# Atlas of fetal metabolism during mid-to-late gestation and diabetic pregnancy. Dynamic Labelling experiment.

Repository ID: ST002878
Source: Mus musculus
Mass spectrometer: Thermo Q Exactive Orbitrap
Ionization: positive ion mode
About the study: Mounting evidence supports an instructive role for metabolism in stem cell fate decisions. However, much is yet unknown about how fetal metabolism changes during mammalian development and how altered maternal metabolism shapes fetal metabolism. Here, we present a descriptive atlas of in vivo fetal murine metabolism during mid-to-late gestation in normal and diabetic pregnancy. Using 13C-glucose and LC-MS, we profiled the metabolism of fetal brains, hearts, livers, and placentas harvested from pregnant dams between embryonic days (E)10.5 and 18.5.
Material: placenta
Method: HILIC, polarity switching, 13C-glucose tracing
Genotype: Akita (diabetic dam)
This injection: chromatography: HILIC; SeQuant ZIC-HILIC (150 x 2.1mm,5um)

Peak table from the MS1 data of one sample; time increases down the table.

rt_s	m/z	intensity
174	168.0649	5.1e4
174	150.0544	3.8e4
174	254.1163	1.5e4
174	147.0759	1.4e4
174	300.1792	1.2e4
174	128.1067	8.7e3
174	226.0887	7.1e3
177	134.0597	7.4e4
177	88.0218	6.6e4
177	280.1531	2.0e4
177	235.0115	9.4e3
177	213.0296	8.0e3
177	187.0959	7.6e3
177	200.0911	7.1e3
177	174.1120	5.4e3
177	174.1483	5.4e3
177	170.0805	4.9e3
177	215.1018	4.6e3
177	105.1105	3.4e3
181	182.0554	1.4e4
181	109.0318	1.1e4
181	178.0527	7.8e3
181	208.1327	6.7e3
181	182.0477	6.4e3
181	258.0727	5.1e3
181	172.1690	3.9e3
181	158.1647	3.7e3
181	276.1429	3.5e3
184	266.1375	6.9e4
184	132.0652	4.6e4
184	90.0552	4.3e4
184	202.1067	3.6e4
184	255.1441	2.1e4
184	154.0606	2.0e4
184	206.1169	1.7e4
184	184.0963	1.5e4
184	248.1272	1.3e4
184	288.1793	1.2e4
184	290.1949	1.2e4
184	192.0860	1.2e4
184	188.0370	9.9e3
184	273.0445	8.9e3
184	266.9135	8.6e3
184	117.0546	7.6e3
184	346.2207	7.4e3
184	212.1080	7.1e3
184	214.0635	7.1e3
184	174.0755	7.1e3
184	446.8445	7.1e3
184	114.1276	6.6e3
184	227.1014	5.7e3
184	357.9877	5.6e3
184	264.0806	5.2e3
184	245.0943	4.8e3
184	318.8987	4.7e3
184	156.9479	4.6e3
184	308.0837	4.5e3
184	356.8540	4.1e3
184	298.1635	4.0e3
184	153.1269	3.9e3
184	238.1063	3.8e3
184	176.0912	3.3e3
184	176.0288	3.3e3
184	290.1586	3.0e3
188	244.1534	6.8e4
188	319.1638	5.3e4
188	113.0345	3.9e4
188	171.0759	2.1e4
188	310.1635	1.6e4
188	162.9972	1.4e4
188	215.0475	1.0e4
188	246.1133	7.7e3
188	377.1437	7.6e3
188	290.8828	7.5e3
188	251.0627	5.9e3
188	176.0701	5.7e3
188	264.1253	5.6e3
188	317.9956	5.6e3
188	256.0577	4.8e3
188	234.9815	4.8e3
188	215.1633	4.0e3
191	151.0610	7.0e4
191	95.0606	3.4e4
191	239.1016	1.4e4
191	205.1178	1.2e4
191	211.9956	1.2e4
191	305.0842	7.7e3
191	232.1656	7.4e3
191	180.0873	6.2e3
191	168.0320	5.8e3
191	334.1110	4.6e3
194	126.0217	1.2e4
194	113.0708	1.1e4
194	283.1024	1.0e4
194	121.9660	7.9e3
194	312.1286	7.9e3
194	196.0797	5.0e3
194	211.1686	4.4e3
194	237.0861	3.9e3
198	112.1081	4.0e4
198	156.9979	2.0e4
198	631.8005	1.0e4
198	320.1673	1.0e4
198	232.1413	9.0e3
198	253.0922	8.1e3
198	144.9925	6.0e3
198	112.1197	5.7e3
198	227.0282	5.1e3
198	232.1439	4.3e3
198	80.0249	3.4e3
201	275.0738	1.1e4
201	146.0807	1.1e4
201	316.0130	7.1e3
201	328.1376	5.8e3
201	294.0992	3.5e3
201	340.1738	3.0e3
204	160.1327	4.1e4
204	149.0591	3.4e4
204	246.1439	1.8e4
204	214.1430	9.2e3
204	356.0050	8.4e3
204	479.1895	6.5e3
204	290.0845	5.4e3
204	421.9763	5.2e3
204	152.0701	5.2e3
204	126.0547	4.2e3
204	253.1170	4.0e3
204	234.1842	3.8e3
204	406.2009	3.8e3
204	119.0683	2.8e3
208	274.1636	4.7e4
208	120.0654	2.6e4
208	269.0998	1.7e4
208	224.0729	9.4e3
208	180.0319	9.3e3
208	372.0759	9.2e3
208	257.1123	8.7e3
208	98.9843	5.6e3
208	208.0964	4.9e3
211	256.1168	7.5e4
211	294.1532	1.3e4
211	228.1334	6.9e3
211	229.1173	6.2e3
211	116.1068	4.9e3
211	72.0448	4.5e3
211	156.1378	4.4e3
211	278.9678	4.3e3
211	193.1579	3.7e3
211	335.1561	3.7e3
211	110.1045	3.3e3
211	316.1867	2.9e3
214	328.0945	1.1e4
214	232.1282	7.0e3
214	140.9586	6.9e3
214	302.1584	6.7e3
214	151.1113	6.1e3
214	218.1098	5.4e3
214	316.1353	5.3e3
214	135.0025	4.8e3
218	126.0659	2.8e4
218	146.0265	1.2e4
218	139.0419	8.3e3
218	164.0371	8.3e3
218	226.0678	7.4e3
218	275.1089	5.6e3
218	236.1305	4.3e3
218	171.1003	3.8e3
221	319.1386	5.5e4
221	330.0581	7.4e3
221	226.9036	7.0e3
221	137.0585	6.5e3
221	112.1249	5.7e3
221	99.0918	3.7e3
224	192.1012	2.5e4
224	74.0605	1.9e4
224	150.1121	1.6e4
224	125.0819	1.4e4
224	179.0479	8.2e3
224	118.0497	5.5e3
224	101.0169	4.9e3
224	153.1381	4.1e3
224	261.1585	3.9e3
224	304.8980	3.5e3
228	112.1087	3.1e4
228	158.0809	2.6e4
228	206.1015	1.7e4
228	162.0212	8.6e3
228	186.0754	6.6e3
228	76.0397	5.7e3
228	121.0281	5.6e3
228	152.0562	4.0e3
228	82.9452	3.4e3
231	161.0915	7.1e4
231	284.2935	5.0e4
231	209.0681	4.8e4
231	146.1171	4.4e4
231	228.0969	4.2e4
231	250.0417	3.1e4
231	212.1048	2.8e4
231	212.1027	2.5e4
231	181.0521	2.2e4
231	154.0858	1.9e4
231	115.0631	1.7e4
231	202.0703	1.6e4
231	218.1466	1.5e4
231	215.0759	1.4e4
231	296.1478	1.2e4
231	204.0858	1.1e4
231	188.0912	1.1e4
231	417.1958	1.1e4
231	158.1374	1.1e4
231	212.1081	1.0e4
231	105.0699	9.7e3
231	170.0808	9.3e3
231	197.9802	9.2e3
231	188.0535	9.0e3
231	253.1282	8.6e3
231	346.1090	7.7e3
231	291.0475	5.7e3
231	332.1839	5.6e3
231	206.0886	5.4e3
234	187.1071	5.6e4
234	159.1141	4.1e4
234	158.1258	2.8e4
234	248.0630	2.8e4
234	136.0478	2.3e4
234	212.0736	1.5e4
234	124.0867	1.0e4
234	186.0867	9.8e3
234	171.0620	8.2e3
234	156.0764	7.0e3
234	133.0603	6.9e3
234	198.1119	6.3e3
234	227.1382	5.8e3
234	96.0789	4.9e3
234	179.1254	4.5e3
234	124.0755	3.7e3
237	158.1239	8.1e4
237	158.1118	7.8e4
237	132.1014	6.3e4
237	84.0445	4.3e4
237	198.0866	3.3e4
237	241.0784	2.6e4
237	217.1172	2.3e4
237	159.0646	2.1e4
237	218.1489	1.7e4
237	158.0967	1.6e4
237	267.1327	1.3e4
237	158.1042	1.1e4
237	80.9482	9.1e3
237	219.1355	8.4e3
237	320.0953	7.1e3
237	384.2191	6.7e3
237	163.0416	6.5e3
237	147.0799	5.0e3
240	255.1328	3.6e4
240	113.0345	2.9e4
240	289.0394	1.9e4
240	189.0725	1.7e4
240	173.0917	1.2e4
240	184.9194	8.8e3
240	366.2086	8.7e3
240	191.1635	6.3e3
244	229.1537	6.4e4
244	158.1225	6.1e4
244	226.0812	5.5e4
244	137.0389	4.4e4
244	191.1019	3.5e4
244	315.2266	2.2e4
244	324.1274	1.3e4
244	274.0907	1.1e4
244	192.0861	1.1e4
244	277.1980	1.1e4
244	601.3313	9.8e3
244	113.1184	9.6e3
244	239.1477	9.1e3
244	201.0863	8.8e3
244	261.2162	8.8e3
244	243.2058	8.0e3
244	115.0501	7.6e3
244	536.1626	7.0e3
244	335.1948	6.8e3
247	137.0499	7.3e4
247	298.1133	3.4e4
247	172.0597	2.7e4
247	200.0535	1.9e4
247	113.1090	1.9e4
247	181.0090	1.9e4
247	150.0263	1.7e4
247	139.1225	1.4e4
247	250.8908	1.3e4
247	192.1376	1.3e4
247	288.1429	1.2e4
247	112.0758	1.1e4
247	177.0541	8.3e3
247	111.0441	8.0e3
247	269.0734	7.6e3
247	213.0843	6.9e3
250	295.0650	7.1e4
250	148.0600	6.1e4
250	162.0678	4.5e4
250	162.0821	4.0e4
250	119.0350	3.6e4
250	112.1080	3.2e4
250	141.0653	3.1e4
250	289.1747	3.0e4
250	112.1088	2.5e4
250	148.0964	2.1e4
250	160.0243	1.6e4
250	182.1171	1.2e4
250	312.1097	1.0e4
250	114.0549	1.0e4
250	146.9252	9.8e3
250	140.1065	9.6e3
250	210.1119	8.6e3
250	74.0968	8.3e3
250	257.0857	7.9e3
250	88.0396	7.6e3
250	143.1174	7.6e3
250	203.1018	7.4e3
250	462.1440	5.9e3
253	276.1946	5.3e4
253	268.1395	5.2e4
253	106.0500	4.8e4
253	94.0653	4.6e4
253	189.0865	4.6e4
253	171.0760	3.4e4
253	163.0727	3.3e4
253	163.0860	2.9e4
253	141.1129	2.6e4
253	166.0468	2.3e4
253	227.1130	2.2e4
253	302.3041	2.1e4
253	110.0349	2.1e4
253	168.0684	2.1e4
253	280.1378	2.0e4
253	246.1326	1.6e4
253	221.0912	1.5e4
253	120.1018	1.5e4
253	211.0681	1.2e4
253	113.1184	1.0e4
253	222.1116	9.1e3
253	417.1259	9.0e3
257	144.0937	6.4e4
257	146.0594	5.6e4
257	231.0732	5.4e4
257	300.2884	5.2e4
257	132.1068	4.3e4
257	222.0131	3.8e4
257	120.0443	2.8e4
257	253.0548	2.6e4
257	84.0799	1.9e4
257	320.2054	1.5e4
257	144.1192	1.5e4
257	221.1124	1.5e4
257	329.1409	1.4e4
257	220.9489	1.4e4
257	257.1233	8.2e3
257	327.0065	8.0e3
260	85.0284	4.3e4
260	144.0917	3.4e4
260	216.0576	2.8e4
260	129.0656	2.4e4
260	287.1952	2.3e4
260	133.0985	2.1e4
260	98.0965	1.8e4
260	250.0787	1.6e4
260	147.0760	1.5e4
260	310.1383	1.3e4
260	81.0173	1.1e4
260	370.2321	8.8e3
260	139.1113	8.6e3
263	233.0410	4.3e4
263	84.0805	3.3e4
263	84.9115	2.2e4
263	192.0392	2.0e4
263	111.0553	1.7e4
267	139.0497	5.0e4
267	100.1121	3.9e4
267	252.0472	2.9e4
267	405.1976	2.5e4
270	102.0913	5.4e4
270	194.0216	5.0e4
270	157.0604	3.8e4
270	219.1692	3.3e4
273	347.2157	5.2e4
301	112.1141	8.3e4
301	282.8385	5.0e4
301	266.8646	4.2e4
304	245.1849	8.1e4
307	88.0760	7.8e4
307	275.1590	6.6e4
307	241.1536	5.8e4
307	205.0852	2.4e4
307	212.1030	2.1e4
307	338.8047	1.5e4
310	204.0860	6.4e4
310	239.1380	5.7e4
310	186.0755	3.6e4
310	338.3402	3.1e4
